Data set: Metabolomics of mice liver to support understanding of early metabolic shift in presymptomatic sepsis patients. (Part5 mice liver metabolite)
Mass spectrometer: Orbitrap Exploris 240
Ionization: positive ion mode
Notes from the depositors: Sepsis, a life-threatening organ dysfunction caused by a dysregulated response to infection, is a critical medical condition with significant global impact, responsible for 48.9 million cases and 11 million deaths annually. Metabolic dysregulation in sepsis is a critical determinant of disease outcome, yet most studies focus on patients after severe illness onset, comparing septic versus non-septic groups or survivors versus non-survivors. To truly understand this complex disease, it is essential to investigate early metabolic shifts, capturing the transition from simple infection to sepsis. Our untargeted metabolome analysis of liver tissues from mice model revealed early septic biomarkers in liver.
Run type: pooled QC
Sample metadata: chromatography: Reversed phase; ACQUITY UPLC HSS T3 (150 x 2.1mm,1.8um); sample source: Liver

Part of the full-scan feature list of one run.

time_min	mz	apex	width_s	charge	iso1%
5.66	302.196	9.9e5	3	1	18
5.66	465.743	3.8e5	3	2	44
5.66	331.234	2.5e5	3	-	-
5.66	417.246	1.7e5	3	-	-
5.66	153.041	1.6e5	3	-	-
5.67	332.170	8.0e5	3	-	-
5.67	89.060	7.5e5	4	-	-
5.67	133.086	7.3e5	3	-	-
5.67	390.187	4.0e5	3	-	-
5.67	217.105	3.0e5	3	-	-
5.67	177.112	2.7e5	3	-	-
5.67	527.338	2.0e5	3	3	89
5.67	319.140	1.9e5	3	-	-
5.67	325.677	1.5e5	3	-	-
5.67	379.209	1.4e5	3	-	-
5.67	274.176	1.2e5	3	-	-
5.69	382.245	4.2e5	3	-	-
5.69	401.287	4.1e5	3	-	-
5.69	549.781	3.3e5	3	2	57
5.69	241.116	3.2e5	3	-	-
5.69	477.293	2.6e5	3	2	49
5.69	359.240	2.4e5	3	-	-
5.69	132.102	2.2e5	7	-	-
5.69	247.129	2.0e5	3	-	-
5.69	173.128	1.7e5	3	-	-
5.69	201.123	1.6e5	6	-	-
5.69	576.298	1.5e5	3	-	-
5.69	399.253	1.2e5	3	-	-
5.69	449.790	1.2e5	3	-	-
5.70	292.133	7.2e5	3	-	-
5.70	324.155	6.7e5	3	1	16
5.70	377.146	6.3e5	3	1	17
5.70	137.046	5.6e5	3	-	-
5.70	251.077	5.3e5	3	-	-
5.70	444.293	4.4e5	3	-	-
5.70	494.261	3.5e5	3	-	-
5.70	549.234	2.7e5	3	-	-
5.70	273.059	2.4e5	3	-	-
5.70	346.137	2.0e5	3	-	-
5.70	494.746	1.7e5	2	-	-
5.70	659.024	1.6e5	3	-	-
5.70	558.361	1.4e5	3	-	-
5.71	480.714	2.6e5	3	-	-
5.71	513.303	1.8e5	3	-	-
5.71	537.817	1.7e5	3	-	-
5.71	468.245	1.7e5	4	1	32
5.71	418.907	1.5e5	3	-	-
5.72	616.322	4.8e5	3	3	93
5.72	233.149	4.2e5	3	-	-
5.72	382.179	3.4e5	3	-	-
5.72	505.611	1.7e5	3	3	76
5.73	229.118	4.1e5	3	-	-
5.73	72.081	4.1e5	3	-	-
5.73	268.127	4.1e5	3	-	-
5.73	225.121	3.7e5	3	-	-
5.73	421.275	3.4e5	3	3	76
5.73	631.409	2.2e5	3	2	66
5.73	104.071	1.8e5	4	-	-
5.73	546.793	1.8e5	3	2	63
5.73	228.134	1.7e5	3	-	-
5.73	212.092	1.2e5	3	-	-
5.74	340.198	1.3e6	3	1	15
5.74	522.667	6.0e5	3	3	73
5.74	619.907	4.9e5	3	2	61
5.74	373.281	4.2e5	4	1	17
5.74	331.234	3.7e5	3	-	-
5.74	317.161	3.0e5	3	-	-
5.74	574.310	1.8e5	2	2	67
5.75	384.772	1.3e6	3	2	46
5.75	413.607	1.0e6	3	3	70
5.75	460.217	6.3e5	3	2	41
5.75	369.219	5.7e5	3	-	-
5.75	357.747	4.9e5	3	2	41
5.75	256.850	3.5e5	3	3	42
5.75	300.202	3.0e5	3	-	-
5.75	286.176	2.2e5	3	-	-
5.75	345.250	1.9e5	3	-	-
5.75	283.175	1.7e5	3	-	-
5.75	615.283	1.7e5	3	-	-
5.75	558.324	1.6e5	3	-	-
5.77	281.150	9.7e5	3	-	-
5.77	69.045	5.0e5	27	-	-
5.77	365.182	4.0e5	3	2	44
5.77	494.264	3.5e5	3	2	47
5.77	505.256	2.2e5	3	2	42
5.77	638.799	1.5e5	3	2	64
5.77	162.076	1.4e5	3	-	-
5.77	275.124	1.2e5	3	-	-
5.78	261.144	1.3e6	3	1	13
5.78	302.160	7.7e5	3	-	-
5.78	473.308	3.6e5	3	-	-
5.78	273.174	3.5e5	3	-	-
5.78	283.104	2.5e5	3	-	-
5.78	279.134	2.4e5	5	-	-
5.78	545.341	2.2e5	3	-	-
5.78	459.293	2.1e5	3	-	-
5.78	359.240	2.0e5	3	-	-
5.78	292.131	1.8e5	3	-	-
5.78	397.238	1.4e5	3	-	-
5.78	264.873	1.3e5	36	-	-
5.79	202.107	1.3e6	3	-	-
5.79	243.134	1.3e6	3	1	10
5.79	242.150	1.2e6	3	-	-
5.79	90.055	8.9e5	3	-	-
5.79	282.142	4.5e5	4	1	16
5.79	184.097	4.4e5	3	-	-
5.79	446.272	4.4e5	3	-	-
5.79	415.737	4.3e5	3	2	50
5.79	258.074	4.2e5	3	-	-
5.79	423.224	4.1e5	3	-	-
5.79	360.213	4.0e5	3	-	-
5.79	595.353	3.9e5	3	2	67
5.79	401.287	3.0e5	3	-	-
5.79	350.153	1.4e5	3	-	-
5.79	221.116	1.3e5	3	-	-
5.79	393.225	1.3e5	3	-	-
5.80	240.079	1.4e6	3	-	-
5.80	120.081	5.6e5	6	-	-
5.80	269.159	4.3e5	5	-	-
5.80	259.105	2.2e5	3	-	-
5.80	352.187	2.2e5	3	-	-
5.80	333.156	2.0e5	3	-	-
5.80	591.300	1.6e5	3	-	-
5.80	424.699	1.4e5	3	-	-
5.80	629.669	1.2e5	3	3	87
5.81	249.127	1.4e6	3	1	12
5.81	429.725	2.7e5	3	2	40
5.81	501.754	2.3e5	5	2	58
5.81	382.197	2.0e5	3	-	-
5.81	384.115	1.8e5	3	-	-
5.81	331.198	1.7e5	4	-	-
5.81	517.275	1.7e5	3	-	-
5.81	104.053	1.3e5	3	-	-
5.82	179.070	9.6e5	3	-	-
5.82	265.122	6.7e5	3	-	-
5.82	136.076	3.4e5	3	-	-
5.82	218.079	3.0e5	3	-	-
5.82	206.139	3.0e5	5	-	-
5.82	137.060	2.0e5	3	-	-
5.82	234.177	1.2e5	3	-	-
5.82	350.174	1.2e5	3	-	-
5.82	311.160	1.2e5	3	-	-
5.83	189.123	1.0e6	3	-	-
5.83	221.170	4.5e5	3	-	-
5.83	143.118	3.1e5	3	-	-
5.83	297.145	2.1e5	3	-	-
5.83	288.192	2.1e5	5	-	-
5.83	657.357	1.4e5	3	-	-
5.84	477.235	7.6e5	3	1	24
5.84	458.309	7.5e5	3	1	23
5.84	247.129	6.0e5	3	-	-
5.84	254.094	5.1e5	3	-	-
5.84	659.372	2.1e5	3	-	-
5.84	593.810	1.7e5	3	-	-
5.84	245.090	1.6e5	3	-	-
5.84	396.543	1.5e5	3	-	-
5.84	256.091	1.4e5	3	-	-
5.86	225.121	9.6e5	3	1	9
5.86	523.257	8.2e5	3	2	51
5.86	425.214	6.7e5	3	2	48
5.86	501.315	5.4e5	3	-	-
5.86	437.286	2.2e5	3	3	66
5.86	104.071	2.2e5	3	-	-
5.86	300.155	2.1e5	3	-	-
5.86	409.748	1.9e5	3	2	51
5.86	382.245	1.6e5	3	-	-
5.86	373.256	1.6e5	2	-	-
5.86	431.214	1.4e5	3	-	-
5.87	373.244	9.5e5	3	-	-
5.87	157.134	4.7e5	3	-	-
5.87	274.176	2.7e5	3	-	-
5.87	185.128	2.6e5	3	-	-
5.87	423.235	2.0e5	3	-	-
5.87	422.730	1.4e5	2	-	-
5.87	395.227	1.3e5	3	-	-
5.87	490.935	1.3e5	3	-	-
5.88	290.171	1.3e6	3	-	-
5.88	312.153	9.3e5	3	-	-
5.88	401.287	3.1e5	4	1	17
5.88	460.717	1.6e5	3	-	-
5.88	504.647	1.5e5	3	-	-
5.88	513.304	1.5e5	3	1	30
5.88	536.840	1.4e5	3	-	-
5.88	252.109	1.4e5	4	-	-
5.89	255.131	6.6e5	3	1	14
5.89	256.850	6.5e5	3	3	42
5.89	300.217	4.2e5	3	-	-
5.89	306.145	3.8e5	3	-	-
5.89	418.279	2.8e5	3	3	66
5.89	215.139	2.5e5	3	-	-
5.89	556.345	2.4e5	3	-	-
5.89	201.123	2.0e5	4	-	-
5.89	567.009	1.5e5	3	3	82
5.89	508.255	1.4e5	3	-	-
5.89	187.144	1.3e5	3	-	-
5.89	389.239	1.2e5	3	-	-
5.90	364.719	4.0e5	3	2	32
5.90	444.222	4.0e5	3	2	45
5.90	333.192	3.6e5	3	-	-
5.90	589.260	2.8e5	3	2	56
